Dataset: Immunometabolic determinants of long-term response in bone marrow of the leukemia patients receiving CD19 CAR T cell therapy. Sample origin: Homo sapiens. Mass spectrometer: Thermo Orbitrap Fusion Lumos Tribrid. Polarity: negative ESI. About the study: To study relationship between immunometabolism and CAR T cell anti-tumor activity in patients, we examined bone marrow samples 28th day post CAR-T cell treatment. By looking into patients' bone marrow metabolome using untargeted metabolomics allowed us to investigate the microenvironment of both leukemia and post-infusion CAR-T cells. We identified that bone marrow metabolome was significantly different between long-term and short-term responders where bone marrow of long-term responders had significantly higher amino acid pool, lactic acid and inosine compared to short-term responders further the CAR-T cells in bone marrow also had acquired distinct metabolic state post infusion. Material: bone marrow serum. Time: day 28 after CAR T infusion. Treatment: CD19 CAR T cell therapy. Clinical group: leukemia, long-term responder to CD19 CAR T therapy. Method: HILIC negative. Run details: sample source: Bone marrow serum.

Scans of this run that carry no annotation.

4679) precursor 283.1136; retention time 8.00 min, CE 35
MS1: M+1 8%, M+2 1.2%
{"peakList": [[88.040,999],[130.062,123],[112.051,45]]}

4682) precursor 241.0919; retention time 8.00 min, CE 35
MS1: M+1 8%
{"peakList": [[88.040,999],[130.062,67],[130.050,20],[59.013,17],[112.051,14],[61.988,12]]}

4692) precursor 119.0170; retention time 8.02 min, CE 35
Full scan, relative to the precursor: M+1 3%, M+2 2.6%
{"peakList": [[59.013,999]]}

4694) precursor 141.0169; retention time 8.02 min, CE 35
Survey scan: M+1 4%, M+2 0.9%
{"peakList": [[59.013,999],[60.017,995],[61.988,29],[41.998,25],[41.014,11],[70.030,11],[82.947,10]]}

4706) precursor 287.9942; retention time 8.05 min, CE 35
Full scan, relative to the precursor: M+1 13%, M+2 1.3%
{"peakList": [[59.013,999],[143.951,32],[203.972,24],[124.121,11]]}

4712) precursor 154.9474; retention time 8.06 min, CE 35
{"peakList": [[59.013,999],[154.947,21],[76.970,16]]}

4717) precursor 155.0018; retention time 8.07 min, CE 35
{"peakList": [[59.013,999],[76.970,16]]}

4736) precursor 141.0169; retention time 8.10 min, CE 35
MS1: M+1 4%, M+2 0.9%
{"peakList": [[59.013,999]]}

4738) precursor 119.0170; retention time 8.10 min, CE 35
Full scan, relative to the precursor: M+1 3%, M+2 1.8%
{"peakList": [[59.013,999]]}

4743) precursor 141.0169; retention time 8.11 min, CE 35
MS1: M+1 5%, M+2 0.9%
{"peakList": [[59.013,999],[60.017,967],[61.988,18],[41.998,17]]}

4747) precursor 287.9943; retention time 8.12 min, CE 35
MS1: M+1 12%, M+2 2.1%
{"peakList": [[59.013,999],[143.951,26],[68.995,19],[203.972,15],[185.962,13],[227.973,11]]}

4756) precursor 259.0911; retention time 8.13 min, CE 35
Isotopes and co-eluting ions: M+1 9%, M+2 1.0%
{"peakList": [[118.050,999],[74.024,772],[259.090,15],[158.043,11]]}

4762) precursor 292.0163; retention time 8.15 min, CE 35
{"peakList": [[118.050,999],[74.024,500],[173.093,13]]}

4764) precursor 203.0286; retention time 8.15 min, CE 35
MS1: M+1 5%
{"peakList": [[61.988,999],[74.024,87],[118.050,58],[59.013,16]]}

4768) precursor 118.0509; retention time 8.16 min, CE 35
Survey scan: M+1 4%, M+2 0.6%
{"peakList": [[59.013,999]]}

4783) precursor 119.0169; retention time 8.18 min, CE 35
{"peakList": [[59.013,999]]}

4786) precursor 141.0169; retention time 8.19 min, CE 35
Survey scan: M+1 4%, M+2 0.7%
{"peakList": [[59.013,999]]}

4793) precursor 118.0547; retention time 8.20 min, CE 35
{"peakList": [[74.024,999],[59.013,82]]}

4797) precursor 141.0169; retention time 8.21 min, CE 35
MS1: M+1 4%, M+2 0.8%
{"peakList": [[60.017,999],[59.013,960],[41.998,16],[132.981,12],[42.951,12]]}

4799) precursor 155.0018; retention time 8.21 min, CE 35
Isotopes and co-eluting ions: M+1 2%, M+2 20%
{"peakList": [[59.013,999],[76.970,14]]}

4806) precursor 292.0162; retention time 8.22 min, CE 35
{"peakList": [[118.050,999],[74.024,489]]}

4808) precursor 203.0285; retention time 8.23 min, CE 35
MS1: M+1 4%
{"peakList": [[61.988,999],[74.024,83],[118.050,52],[59.013,22]]}

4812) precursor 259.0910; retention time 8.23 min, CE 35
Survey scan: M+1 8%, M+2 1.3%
{"peakList": [[118.050,999],[74.024,721],[259.090,11]]}

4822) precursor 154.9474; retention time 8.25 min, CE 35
{"peakList": [[59.013,999],[154.947,20],[76.970,15]]}

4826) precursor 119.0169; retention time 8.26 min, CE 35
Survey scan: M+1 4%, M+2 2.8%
{"peakList": [[59.013,999]]}

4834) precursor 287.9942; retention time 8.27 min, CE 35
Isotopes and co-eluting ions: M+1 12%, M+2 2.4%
{"peakList": [[59.013,999],[143.951,22],[68.995,20],[203.972,20],[112.985,19],[227.972,10]]}

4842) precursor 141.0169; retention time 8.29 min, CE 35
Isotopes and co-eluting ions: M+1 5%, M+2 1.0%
{"peakList": [[59.013,999]]}

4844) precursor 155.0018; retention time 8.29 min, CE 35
{"peakList": [[59.013,999],[96.960,37],[75.008,20],[76.970,17]]}

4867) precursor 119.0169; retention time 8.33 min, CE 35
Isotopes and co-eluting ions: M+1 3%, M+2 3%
{"peakList": [[59.013,999]]}

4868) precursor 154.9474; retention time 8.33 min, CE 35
{"peakList": [[59.013,999],[154.947,30],[96.960,28],[76.970,17],[75.008,15]]}

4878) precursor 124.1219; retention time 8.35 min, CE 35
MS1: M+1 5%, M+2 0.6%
{"peakList": [[124.121,999],[66.035,129],[94.029,114],[41.998,107],[79.957,61],[61.988,55]]}

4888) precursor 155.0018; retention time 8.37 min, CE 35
{"peakList": [[59.013,999],[76.970,17]]}

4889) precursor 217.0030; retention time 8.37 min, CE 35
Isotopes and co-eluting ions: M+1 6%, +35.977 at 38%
{"peakList": [[59.013,999],[174.992,37],[172.967,14],[55.937,13]]}

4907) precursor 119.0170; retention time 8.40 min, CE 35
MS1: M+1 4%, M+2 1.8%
{"peakList": [[59.013,999]]}

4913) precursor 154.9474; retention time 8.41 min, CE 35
{"peakList": [[59.013,999],[154.947,25],[76.970,21]]}

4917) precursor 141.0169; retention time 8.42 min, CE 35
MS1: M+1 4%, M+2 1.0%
{"peakList": [[59.013,999]]}

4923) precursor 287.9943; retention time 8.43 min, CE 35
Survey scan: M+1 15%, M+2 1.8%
{"peakList": [[59.013,999],[143.951,24],[203.972,23],[112.985,23],[68.995,22],[116.071,22],[129.103,19],[73.040,16],[125.941,12],[233.924,12],[227.972,12],[124.121,11],[130.106,10]]}

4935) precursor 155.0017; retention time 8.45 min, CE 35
{"peakList": [[59.013,999],[76.970,14]]}

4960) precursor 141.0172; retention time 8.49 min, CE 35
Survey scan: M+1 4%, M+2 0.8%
{"peakList": [[59.013,999]]}

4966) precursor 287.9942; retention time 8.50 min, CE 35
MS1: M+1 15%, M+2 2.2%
{"peakList": [[59.013,999],[203.972,38],[143.951,35],[227.972,14],[125.941,11]]}
